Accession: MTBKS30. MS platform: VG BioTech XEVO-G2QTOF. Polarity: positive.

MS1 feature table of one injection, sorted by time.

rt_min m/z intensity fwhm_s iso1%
2.39 110.019 2.8e2 3 -
2.39 158.115 1.3e2 3 -
2.40 169.049 4.0e2 4 -
2.40 467.057 2.7e2 4 -
2.40 331.080 3.0e2 3 -
2.40 372.107 2.3e2 1 -
2.40 390.141 1.8e2 2 -
2.40 130.010 1.5e2 1 -
2.40 200.094 1.5e2 2 -
2.40 147.066 1.4e2 3 -
2.40 197.079 1.8e2 2 -
2.40 308.093 1.8e2 5 -
2.40 131.071 1.5e2 3 -
2.41 153.056 4.2e2 2 -
2.41 338.180 3.3e2 3 -
2.41 182.985 2.7e2 3 -
2.41 202.103 2.3e2 1 -
2.41 371.073 2.1e2 2 -
2.41 158.002 4.5e2 3 -
2.41 335.111 1.8e2 2 -
2.41 291.088 1.5e2 5 -
2.41 240.157 1.4e2 3 -
2.42 147.044 3.0e2 2 -
2.42 169.975 2.4e2 4 -
2.42 171.149 1.2e2 3 -
2.42 202.107 3.8e2 3 -
2.42 147.042 3.4e2 5 -
2.42 111.044 2.7e2 3 -
2.42 619.255 2.4e2 4 -
2.42 102.014 1.2e2 15 -
2.43 113.057 1.9e2 3 -
2.43 299.143 1.4e2 3 -
2.43 369.076 1.4e2 2 -
2.44 141.958 4.0e2 4 -
2.44 129.053 3.7e2 5 -
2.44 411.060 3.1e2 2 -
2.44 184.098 1.7e2 3 -
2.44 427.031 1.3e2 3 -
2.44 121.029 1.3e2 2 -
2.44 169.043 1.2e2 3 -
